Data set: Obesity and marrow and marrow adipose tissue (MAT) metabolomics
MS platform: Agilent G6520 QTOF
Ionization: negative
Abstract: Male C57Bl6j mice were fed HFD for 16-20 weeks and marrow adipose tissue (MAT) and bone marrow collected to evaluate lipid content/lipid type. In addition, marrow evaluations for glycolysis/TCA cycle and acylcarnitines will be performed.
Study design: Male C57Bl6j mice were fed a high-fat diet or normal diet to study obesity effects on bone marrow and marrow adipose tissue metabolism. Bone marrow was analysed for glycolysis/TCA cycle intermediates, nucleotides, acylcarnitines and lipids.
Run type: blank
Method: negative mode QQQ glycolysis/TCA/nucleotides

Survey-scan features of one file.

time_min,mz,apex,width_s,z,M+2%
16.79,519.287,5.6e2,5,-,-
16.81,637.341,8.7e2,34,-,-
16.81,471.260,8.6e2,27,-,-
16.81,233.060,7.8e2,14,-,-
16.81,156.944,6.2e2,6,-,-
16.83,517.277,1.1e3,8,-,-
16.83,269.250,6.1e2,15,-,-
16.84,348.873,8.1e2,13,-,-
16.84,445.245,7.2e2,17,-,-
16.84,388.131,7.2e2,18,-,-
16.84,661.369,6.5e2,12,-,-
16.84,261.059,6.5e2,16,-,-
16.86,330.921,1.1e3,7,-,-
16.86,291.093,1.1e3,6,-,-
16.86,168.991,7.5e2,14,-,-
16.86,288.069,5.9e2,54,-,-
16.86,313.906,5.7e2,21,-,-
16.88,531.304,8.8e2,14,-,-
16.88,214.915,6.7e2,39,-,-
16.88,605.346,6.1e2,53,-,-
16.88,276.933,5.8e2,17,-,-
16.89,331.107,7.9e2,21,-,-
16.89,477.270,6.9e2,23,-,-
16.89,390.250,6.8e2,12,-,-
16.89,260.919,5.9e2,31,-,-
16.89,421.220,5.5e2,10,-,-
16.91,291.088,1.1e3,7,-,-
16.91,532.312,8.6e2,15,-,-
16.91,326.018,7.9e2,6,-,-
16.91,435.285,7.7e2,21,-,-
16.91,546.316,6.0e2,31,-,-
16.93,502.265,1.1e3,26,-,-
16.93,250.982,1.1e3,24,-,-
16.93,499.281,8.4e2,59,-,-
16.93,491.274,8.2e2,8,-,-
16.93,191.021,8.2e2,11,-,-
16.93,699.352,6.4e2,20,-,-
16.93,313.910,6.1e2,11,-,-
16.94,177.041,8.7e2,36,-,-
16.94,591.337,5.7e2,21,-,-
16.94,174.062,5.5e2,10,-,-
16.96,367.886,7.2e2,31,-,-
16.96,506.293,5.6e2,14,-,-
16.98,402.998,8.7e2,94,-,-
16.98,211.936,7.4e2,17,-,-
16.98,581.361,5.9e2,29,-,-
16.99,418.233,7.7e2,14,-,-
16.99,257.926,7.4e2,10,-,-
16.99,390.254,7.3e2,9,-,-
16.99,219.087,6.3e2,15,-,-
17.01,485.268,9.7e2,69,-,-
17.01,275.109,7.4e2,27,-,-
17.01,205.072,6.8e2,32,-,-
17.01,344.009,6.1e2,14,-,-
17.01,341.034,6.0e2,19,-,-
17.01,161.045,5.6e2,18,-,-
17.01,459.310,5.4e2,9,-,-
17.03,348.878,9.9e2,22,-,-
17.03,408.284,8.2e2,9,-,-
17.03,491.265,7.4e2,10,-,-
17.03,474.847,6.8e2,18,-,-
17.03,514.298,6.5e2,13,-,-
17.04,250.980,9.4e2,10,-,-
17.04,474.841,5.5e2,14,-,-
17.06,472.251,1.1e3,50,-,-
17.06,531.299,8.5e2,26,-,-
17.06,673.345,8.3e2,48,-,-
17.06,502.274,7.7e2,10,-,-
17.06,729.360,5.5e2,56,-,-
17.07,173.083,9.4e2,15,-,-
17.07,329.090,7.7e2,14,-,-
17.07,276.051,6.2e2,25,-,-
17.07,546.312,5.6e2,9,-,-
17.09,136.891,8.8e2,57,-,-
17.09,699.359,5.9e2,27,-,-
17.11,390.129,5.8e2,24,-,-
17.11,346.094,5.6e2,27,-,-
17.12,253.019,7.3e2,8,-,-
17.14,314.909,8.5e2,8,-,-
17.14,663.346,7.9e2,24,-,-
17.14,390.258,7.6e2,5,-,-
17.14,528.302,5.7e2,19,-,-
17.16,272.890,5.5e2,17,-,-
17.17,173.080,1.1e3,36,-,-
17.17,326.021,7.2e2,7,-,-
17.19,419.213,1.0e3,22,-,-
17.19,335.905,8.6e2,52,-,-
17.19,661.372,8.1e2,34,-,-
17.19,420.232,7.7e2,12,-,-
17.19,412.825,5.6e2,29,-,-
17.19,389.124,5.5e2,12,-,-
17.21,145.051,1.1e3,22,-,-
17.21,697.350,7.9e2,76,-,-
17.22,259.923,8.9e2,52,-,-
17.22,261.060,8.4e2,25,-,-
17.22,471.264,6.6e2,17,-,-
17.22,511.285,6.0e2,9,-,-
17.22,533.311,5.8e2,14,-,-
17.24,272.886,7.0e2,29,-,-
17.24,212.933,6.7e2,16,-,-
